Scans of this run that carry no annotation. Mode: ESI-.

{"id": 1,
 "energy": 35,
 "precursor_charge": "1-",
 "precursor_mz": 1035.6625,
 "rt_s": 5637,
 "x": [609.838, 704.616, 706.242, 800.628, 816.072, 819.954, 921.525, 977.464, 990.632],
 "I": [53, 100, 60, 13, 11, 15, 30, 21, 16]}

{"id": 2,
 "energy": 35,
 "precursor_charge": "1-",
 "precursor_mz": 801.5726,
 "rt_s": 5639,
 "x": [255.264, 281.341, 417.776, 418.426, 433.512, 471.189, 491.066, 515.554, 517.074, 520.367, 540.511, 561.287, 563.341, 565.425, 593.665, 607.131, 633.571, 673.565, 740.727, 754.767, 755.396, 757.444, 774.826, 781.984],
 "I": [33, 79, 2, 2, 5, 9, 23, 3, 6, 3, 5, 5, 5, 6, 2, 4, 3, 3, 5, 33, 100, 3, 9, 4]}

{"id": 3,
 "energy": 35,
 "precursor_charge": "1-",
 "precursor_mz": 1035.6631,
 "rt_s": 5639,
 "x": [409.709, 651.416, 704.860, 792.564, 835.630, 934.105, 1018.528],
 "I": [14, 58, 100, 20, 13, 27, 22]}

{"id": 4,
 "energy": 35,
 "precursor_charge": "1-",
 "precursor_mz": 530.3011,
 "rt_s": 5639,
 "x": [458.828, 470.481, 480.460, 494.476, 495.734, 512.411, 513.411, 521.131],
 "I": [3, 3, 100, 4, 6, 6, 4, 2]}

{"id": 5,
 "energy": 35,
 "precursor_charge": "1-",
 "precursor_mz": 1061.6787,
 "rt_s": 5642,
 "x": [809.508, 893.410, 932.075, 942.462, 980.010, 1015.916, 1045.305],
 "I": [9, 23, 47, 66, 9, 100, 38]}

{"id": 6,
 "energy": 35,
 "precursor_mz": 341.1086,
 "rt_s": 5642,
 "x": [112.900, 118.990, 124.946, 130.955, 141.163, 142.899, 160.816, 174.850, 178.925, 184.203, 185.000, 193.132, 199.140, 209.139, 269.266, 279.329, 281.788, 287.057, 295.014, 296.358, 297.364, 305.302, 311.205, 314.322, 322.259, 323.323, 324.206, 326.224],
 "I": [23, 6, 4, 12, 3, 15, 21, 2, 100, 8, 7, 2, 6, 3, 3, 19, 2, 6, 14, 3, 38, 9, 3, 4, 46, 67, 3, 9]}

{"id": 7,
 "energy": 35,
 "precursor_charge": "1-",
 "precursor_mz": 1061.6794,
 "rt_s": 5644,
 "x": [467.293, 475.215, 506.574, 721.958, 752.584, 966.367, 1016.230],
 "I": [95, 41, 77, 83, 54, 100, 73]}

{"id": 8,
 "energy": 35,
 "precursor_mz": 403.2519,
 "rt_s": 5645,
 "x": [152.845, 245.242, 289.206, 313.297, 317.673, 329.255, 335.003, 341.349, 357.387, 359.366, 361.180, 367.692, 371.407, 373.303, 385.305, 387.425],
 "I": [4, 10, 13, 3, 2, 4, 3, 4, 7, 100, 4, 3, 3, 4, 65, 37]}

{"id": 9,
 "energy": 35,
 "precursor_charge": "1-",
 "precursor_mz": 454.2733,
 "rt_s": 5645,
 "x": [408.292, 410.273, 436.068],
 "I": [100, 3, 7]}

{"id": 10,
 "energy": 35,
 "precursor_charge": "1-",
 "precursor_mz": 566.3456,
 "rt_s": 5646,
 "x": [506.373, 507.377],
 "I": [65, 100]}

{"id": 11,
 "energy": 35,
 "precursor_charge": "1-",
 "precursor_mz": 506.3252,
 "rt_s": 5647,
 "x": [281.261],
 "I": [100]}

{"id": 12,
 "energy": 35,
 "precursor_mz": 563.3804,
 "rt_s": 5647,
 "x": [255.207, 269.040, 270.245, 308.210, 311.190, 391.481, 395.380, 425.466, 431.139, 432.229, 443.227, 501.152, 517.026, 545.481, 549.290],
 "I": [3, 100, 8, 2, 4, 4, 2, 4, 22, 5, 7, 2, 12, 2, 3]}

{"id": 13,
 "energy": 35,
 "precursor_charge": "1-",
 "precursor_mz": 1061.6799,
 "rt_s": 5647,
 "x": [666.824, 676.422, 742.476, 908.533, 963.091, 999.594, 1006.271, 1016.312],
 "I": [21, 28, 100, 43, 44, 16, 71, 11]}

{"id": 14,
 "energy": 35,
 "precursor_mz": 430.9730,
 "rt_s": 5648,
 "x": [168.903, 179.035, 203.830, 219.082, 220.995, 230.171, 231.210, 240.877, 248.177, 265.170, 269.225, 281.100, 287.127, 303.330, 305.164, 339.388, 350.165, 364.927, 369.424, 371.138, 384.330, 387.365, 390.324, 392.307, 402.263, 412.446, 413.274, 416.282],
 "I": [87, 11, 8, 20, 10, 9, 18, 16, 22, 16, 100, 66, 11, 12, 16, 15, 11, 12, 23, 9, 62, 28, 18, 8, 16, 94, 71, 21]}

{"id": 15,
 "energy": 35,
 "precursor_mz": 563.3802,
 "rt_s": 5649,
 "x": [269.061, 270.132, 310.944, 379.255, 389.327, 391.133, 409.416, 425.474, 431.174, 432.295, 443.299, 478.480, 504.540, 517.082, 519.660, 540.781, 544.604, 545.324, 556.420],
 "I": [100, 8, 2, 3, 3, 4, 2, 8, 26, 6, 5, 2, 3, 8, 4, 2, 2, 5, 2]}

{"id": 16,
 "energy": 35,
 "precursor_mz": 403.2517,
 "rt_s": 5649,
 "x": [153.069, 211.188, 219.154, 229.179, 241.272, 245.278, 275.149, 281.124, 289.355, 291.169, 315.135, 318.156, 328.230, 339.070, 340.005, 357.335, 359.318, 370.976, 384.835, 385.440, 387.423],
 "I": [8, 3, 5, 3, 3, 39, 3, 5, 9, 4, 3, 3, 6, 14, 6, 10, 100, 4, 11, 43, 40]}

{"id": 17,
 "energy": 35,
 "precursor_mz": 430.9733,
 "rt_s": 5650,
 "x": [158.959, 168.948, 209.134, 220.947, 222.974, 230.802, 234.159, 266.918, 269.189, 281.074, 282.941, 299.195, 315.290, 327.123, 359.661, 366.256, 371.405, 378.281, 384.289, 386.265, 387.424, 389.435, 395.206, 411.250, 412.363, 413.429, 414.459, 415.343],
 "I": [7, 66, 7, 17, 9, 31, 10, 19, 22, 99, 10, 10, 7, 26, 9, 10, 6, 9, 21, 29, 22, 8, 6, 30, 31, 100, 8, 25]}

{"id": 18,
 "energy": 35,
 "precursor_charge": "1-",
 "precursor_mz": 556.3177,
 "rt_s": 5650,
 "x": [299.958, 347.790, 356.315, 438.867, 474.177, 506.347, 512.087, 514.437, 538.514, 541.628],
 "I": [4, 3, 3, 4, 4, 100, 5, 3, 5, 14]}

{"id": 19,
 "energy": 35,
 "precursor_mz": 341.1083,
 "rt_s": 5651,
 "x": [106.858, 112.923, 143.036, 145.868, 149.008, 157.992, 158.798, 160.865, 178.993, 183.110, 198.999, 199.999, 208.228, 214.271, 244.930, 245.964, 253.306, 254.992, 270.323, 272.304, 279.271, 287.150, 297.153, 298.205, 301.121, 322.360, 323.301, 325.216],
 "I": [3, 5, 23, 4, 4, 3, 3, 30, 100, 6, 11, 4, 3, 3, 3, 8, 5, 3, 3, 5, 20, 5, 39, 5, 3, 29, 78, 31]}

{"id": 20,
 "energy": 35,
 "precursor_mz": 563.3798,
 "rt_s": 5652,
 "x": [269.154, 270.130, 413.213, 425.451, 431.383, 432.121, 443.241, 471.326, 477.172, 517.211, 519.337, 545.365],
 "I": [100, 9, 3, 4, 13, 3, 10, 3, 2, 14, 3, 6]}

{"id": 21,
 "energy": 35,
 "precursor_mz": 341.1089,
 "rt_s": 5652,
 "x": [100.999, 112.905, 118.893, 142.986, 149.114, 160.992, 178.981, 183.048, 185.065, 197.898, 198.859, 213.121, 239.190, 256.902, 272.878, 280.847, 285.087, 287.217, 293.132, 295.168, 296.124, 297.258, 305.194, 314.292, 321.236, 322.194, 323.357, 326.108],
 "I": [14, 19, 24, 31, 11, 40, 100, 8, 5, 5, 8, 13, 8, 6, 18, 11, 13, 5, 5, 9, 7, 35, 5, 5, 8, 77, 99, 5]}

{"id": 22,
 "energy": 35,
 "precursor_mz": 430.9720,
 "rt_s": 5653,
 "x": [168.971, 179.125, 187.039, 213.155, 269.155, 272.243, 281.073, 282.262, 282.998, 340.213, 341.011, 342.326, 343.304, 345.153, 362.261, 369.333, 373.009, 381.971, 385.336, 387.132, 394.379, 401.425, 402.293, 410.255, 411.061, 412.431, 415.427, 416.341],
 "I": [100, 5, 4, 5, 51, 8, 52, 10, 7, 6, 23, 25, 7, 9, 9, 16, 8, 7, 4, 39, 15, 8, 16, 8, 21, 67, 15, 7]}

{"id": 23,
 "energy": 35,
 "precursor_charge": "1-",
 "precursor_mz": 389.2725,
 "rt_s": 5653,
 "x": [371.332, 372.349, 373.421, 374.372],
 "I": [100, 13, 11, 2]}

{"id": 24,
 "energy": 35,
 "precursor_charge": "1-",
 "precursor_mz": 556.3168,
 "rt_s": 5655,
 "x": [249.186, 259.087, 313.066, 337.239, 349.183, 377.201, 473.131, 480.526, 495.341, 507.200, 510.944, 513.553, 517.181, 518.197, 519.464, 521.136, 539.419, 540.096],
 "I": [9, 7, 11, 5, 10, 12, 10, 61, 22, 100, 11, 16, 12, 11, 3, 7, 4, 2]}

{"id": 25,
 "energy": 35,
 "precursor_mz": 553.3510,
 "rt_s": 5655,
 "x": [255.009, 269.156, 278.110, 320.056, 369.793, 373.290, 380.464, 393.692, 404.134, 409.391, 427.380, 443.347, 457.395, 467.667, 469.339, 482.387, 493.587, 498.325, 499.381, 507.407, 508.300, 509.330, 517.577, 525.124, 535.088, 536.128, 543.453],
 "I": [6, 12, 6, 18, 6, 6, 9, 5, 7, 6, 7, 11, 5, 14, 8, 16, 18, 15, 6, 24, 15, 100, 16, 17, 54, 17, 6]}

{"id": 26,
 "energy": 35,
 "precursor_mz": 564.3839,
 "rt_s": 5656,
 "x": [219.946, 226.275, 250.151, 269.103, 270.090, 271.162, 312.244, 334.324, 414.228, 426.115, 431.341, 432.162, 433.203, 456.539, 473.042, 477.370, 504.494, 518.170, 526.268, 546.140, 546.890],
 "I": [2, 5, 3, 85, 100, 12, 4, 4, 5, 6, 2, 24, 3, 7, 9, 3, 23, 9, 5, 4, 6]}

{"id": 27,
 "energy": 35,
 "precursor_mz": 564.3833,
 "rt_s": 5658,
 "x": [205.054, 207.092, 269.079, 270.183, 293.069, 313.119, 377.160, 386.071, 394.426, 411.345, 413.281, 417.019, 431.094, 432.229, 433.322, 444.181, 456.487, 464.488, 472.538, 483.456, 504.234, 518.130, 521.403, 528.451, 529.758, 534.371, 546.569, 562.563],
 "I": [5, 3, 100, 98, 5, 6, 6, 14, 14, 6, 7, 9, 8, 27, 5, 9, 5, 12, 14, 11, 12, 21, 5, 7, 3, 4, 21, 4]}

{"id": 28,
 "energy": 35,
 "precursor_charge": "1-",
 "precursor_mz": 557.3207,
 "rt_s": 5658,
 "x": [208.108, 246.961, 285.987, 286.846, 302.099, 313.329, 327.383, 373.173, 384.917, 429.908, 439.271, 440.441, 457.179, 473.557, 480.455, 490.927, 507.419, 511.094, 512.657, 513.362, 525.640, 538.318, 539.467, 541.434, 542.701],
 "I": [9, 5, 10, 7, 6, 4, 4, 5, 9, 8, 3, 10, 8, 6, 15, 12, 100, 32, 13, 27, 5, 7, 71, 5, 25]}

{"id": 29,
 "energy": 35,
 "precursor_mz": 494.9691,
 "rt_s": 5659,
 "x": [231.218, 235.931, 431.082, 447.501, 448.460, 456.361, 458.272, 476.345, 477.466, 479.302],
 "I": [2, 2, 100, 4, 4, 5, 3, 10, 6, 7]}

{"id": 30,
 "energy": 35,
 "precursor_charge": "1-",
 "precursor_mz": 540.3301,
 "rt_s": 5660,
 "x": [480.392],
 "I": [100]}

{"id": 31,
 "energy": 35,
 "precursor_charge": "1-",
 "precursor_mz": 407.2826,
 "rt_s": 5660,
 "x": [329.408, 389.368],
 "I": [3, 100]}

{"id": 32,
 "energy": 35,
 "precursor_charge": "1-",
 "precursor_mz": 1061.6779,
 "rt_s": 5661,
 "x": [562.874, 731.991, 822.479, 852.727, 1015.806, 1025.562, 1042.113, 1053.018],
 "I": [53, 47, 73, 34, 44, 52, 100, 49]}

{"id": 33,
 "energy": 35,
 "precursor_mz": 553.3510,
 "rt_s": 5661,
 "x": [235.042, 361.151, 404.969, 411.217, 422.970, 425.456, 453.452, 455.328, 468.473, 489.314, 491.393, 493.352, 499.364, 503.069, 506.536, 507.438, 508.454, 509.572, 510.292, 535.320, 536.028, 537.508],
 "I": [7, 11, 5, 6, 6, 13, 6, 13, 8, 36, 3, 13, 10, 38, 19, 7, 39, 44, 8, 100, 5, 13]}

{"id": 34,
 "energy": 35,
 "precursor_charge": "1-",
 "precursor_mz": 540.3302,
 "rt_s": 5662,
 "x": [480.392],
 "I": [100]}

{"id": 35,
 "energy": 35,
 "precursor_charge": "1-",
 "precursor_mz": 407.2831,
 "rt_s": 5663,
 "x": [329.321, 343.369, 389.361],
 "I": [3, 6, 100]}

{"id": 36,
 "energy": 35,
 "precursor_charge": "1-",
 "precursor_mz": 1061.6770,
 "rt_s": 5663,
 "x": [566.357, 594.997, 691.726, 811.203, 914.710, 960.512, 1015.927, 1043.326],
 "I": [96, 97, 18, 100, 62, 19, 89, 50]}

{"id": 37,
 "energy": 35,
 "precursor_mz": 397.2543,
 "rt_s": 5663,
 "x": [131.080, 145.071, 166.882, 227.995, 231.037, 246.259, 261.157, 269.242, 292.088, 297.314, 303.704, 307.290, 313.235, 320.375, 325.308, 335.176, 337.288, 341.327, 343.372, 344.272, 351.408, 353.318, 355.181, 356.865, 360.893, 379.282, 380.118, 382.137],
 "I": [4, 8, 5, 9, 5, 9, 5, 15, 9, 7, 5, 7, 12, 4, 21, 22, 20, 4, 69, 11, 38, 37, 10, 4, 5, 100, 27, 5]}

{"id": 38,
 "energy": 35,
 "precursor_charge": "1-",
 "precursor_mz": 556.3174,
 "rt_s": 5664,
 "x": [272.248, 310.281, 373.158, 425.388, 439.186, 453.468, 481.549, 486.442, 494.468, 496.271, 506.384, 509.701, 512.088, 512.783, 533.133, 538.493, 539.312],
 "I": [4, 2, 3, 3, 11, 8, 2, 5, 6, 3, 100, 5, 4, 6, 3, 14, 3]}

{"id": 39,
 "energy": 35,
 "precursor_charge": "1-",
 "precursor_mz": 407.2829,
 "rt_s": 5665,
 "x": [329.335, 343.372, 389.322],
 "I": [3, 7, 100]}

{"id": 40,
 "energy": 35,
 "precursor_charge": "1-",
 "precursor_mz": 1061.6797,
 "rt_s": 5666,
 "x": [697.271, 713.980, 902.495, 961.010, 1015.807, 1045.230],
 "I": [25, 91, 17, 33, 98, 100]}

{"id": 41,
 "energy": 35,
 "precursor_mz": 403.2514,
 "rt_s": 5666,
 "x": [149.013, 151.119, 166.947, 169.012, 187.067, 200.256, 238.980, 251.095, 270.978, 289.266, 305.305, 311.368, 319.332, 335.964, 339.359, 344.207, 355.791, 357.241, 359.321, 367.306, 368.956, 370.213, 371.378, 375.364, 384.246, 385.112, 387.365, 388.072],
 "I": [11, 5, 6, 2, 4, 3, 4, 9, 4, 21, 5, 2, 7, 2, 41, 3, 2, 12, 41, 8, 3, 3, 6, 4, 13, 100, 58, 3]}

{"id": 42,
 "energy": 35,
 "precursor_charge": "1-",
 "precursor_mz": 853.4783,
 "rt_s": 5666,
 "x": [340.359, 479.266, 483.171, 492.778, 497.370, 517.050, 522.235, 524.507, 543.459, 551.370, 558.779, 585.330, 595.051, 611.289, 619.540, 688.298, 707.732, 712.349, 716.720, 739.766, 757.501, 761.440, 804.092, 807.059, 809.773, 817.456, 820.628, 835.257],
 "I": [11, 50, 25, 62, 16, 26, 37, 14, 12, 27, 12, 10, 11, 14, 25, 100, 29, 19, 46, 8, 25, 32, 30, 82, 61, 22, 30, 18]}

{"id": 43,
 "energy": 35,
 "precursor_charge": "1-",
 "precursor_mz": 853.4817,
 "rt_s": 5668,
 "x": [252.878, 356.855, 500.225, 507.706, 523.364, 551.278, 581.388, 583.817, 639.610, 709.281, 734.652, 779.024, 790.868, 792.673, 793.444, 807.038, 807.760, 808.935, 809.792, 815.651, 817.304, 835.549],
 "I": [18, 10, 36, 7, 20, 10, 22, 21, 6, 9, 41, 12, 28, 34, 11, 100, 64, 32, 25, 22, 47, 5]}

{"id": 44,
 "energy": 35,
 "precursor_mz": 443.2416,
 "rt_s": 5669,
 "x": [167.100, 189.133, 215.038, 243.207, 255.178, 257.295, 269.288, 271.143, 293.072, 293.876, 305.033, 306.783, 317.079, 323.710, 344.183, 352.047, 375.002, 381.462, 388.721, 397.412, 399.183, 400.367, 403.478, 407.387, 415.719, 425.227, 426.162, 428.070],
 "I": [6, 6, 10, 7, 7, 9, 31, 4, 74, 5, 9, 5, 4, 17, 5, 5, 13, 11, 21, 30, 48, 14, 7, 11, 15, 100, 8, 6]}

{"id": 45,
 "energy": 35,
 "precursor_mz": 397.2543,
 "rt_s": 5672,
 "x": [150.940, 163.109, 194.967, 207.020, 220.950, 259.189, 269.010, 270.102, 276.823, 281.132, 309.971, 311.070, 325.270, 327.356, 335.159, 339.102, 343.203, 351.131, 353.340, 357.177, 359.355, 367.364, 379.092, 380.059, 382.230],
 "I": [6, 2, 18, 2, 19, 4, 8, 8, 7, 8, 4, 2, 21, 20, 20, 12, 89, 2, 68, 18, 5, 16, 100, 46, 18]}

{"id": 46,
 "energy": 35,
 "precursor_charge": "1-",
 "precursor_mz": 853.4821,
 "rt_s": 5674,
 "x": [311.256, 324.288, 358.114, 465.134, 479.088, 506.464, 511.306, 520.314, 540.214, 565.193, 566.226, 628.080, 634.751, 644.473, 651.562, 686.551, 710.626, 774.821, 777.778, 788.767, 791.456, 799.151, 805.717, 806.382, 807.250, 810.027, 814.847, 835.762],
 "I": [15, 33, 17, 21, 24, 51, 30, 13, 13, 29, 19, 14, 17, 11, 13, 13, 20, 18, 30, 24, 21, 46, 14, 30, 100, 14, 28, 36]}

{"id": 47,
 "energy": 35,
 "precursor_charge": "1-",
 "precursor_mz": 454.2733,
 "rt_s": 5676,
 "x": [407.496, 408.445, 436.110],
 "I": [11, 100, 4]}

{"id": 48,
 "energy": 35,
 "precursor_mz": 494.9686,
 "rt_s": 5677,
 "x": [378.158, 431.056, 450.267, 451.126, 476.410, 477.446],
 "I": [3, 100, 2, 4, 6, 10]}

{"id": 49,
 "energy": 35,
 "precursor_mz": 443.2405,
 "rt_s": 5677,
 "x": [193.217, 231.171, 243.066, 269.209, 271.331, 285.057, 293.082, 305.068, 306.085, 317.309, 324.241, 343.067, 369.130, 371.284, 374.017, 379.233, 381.263, 387.371, 389.369, 397.019, 399.312, 400.196, 407.046, 410.055, 424.308, 425.270, 428.427, 435.238],
 "I": [10, 7, 18, 28, 7, 7, 63, 8, 11, 22, 14, 8, 5, 13, 34, 8, 6, 100, 30, 7, 40, 6, 25, 7, 9, 61, 9, 10]}

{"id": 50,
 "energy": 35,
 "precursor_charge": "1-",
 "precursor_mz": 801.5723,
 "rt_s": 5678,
 "x": [237.094, 255.289, 281.310, 324.356, 369.186, 381.295, 470.475, 471.433, 502.900, 511.965, 517.324, 545.238, 563.305, 591.694, 615.291, 629.455, 647.306, 648.839, 733.458, 743.671, 755.218, 755.862, 757.332, 757.937, 774.194, 783.426, 784.470],
 "I": [2, 35, 100, 4, 3, 2, 3, 3, 5, 3, 18, 11, 2, 7, 2, 4, 4, 3, 4, 3, 91, 5, 19, 6, 4, 4, 3]}

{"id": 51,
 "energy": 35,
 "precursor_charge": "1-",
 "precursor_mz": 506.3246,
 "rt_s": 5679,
 "x": [281.348, 460.418, 488.669],
 "I": [100, 2, 3]}

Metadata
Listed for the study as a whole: Petroselinum crispum, blank sample
Instrument: LTQ-FT (Thermo Fisher Scientific)
Run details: organism: Petroselinum crispum; treatment: cultivation shelf grown, 34S labeled; cultivar: Paramount; tissue: root
Title: LC-MS analysis of parsley
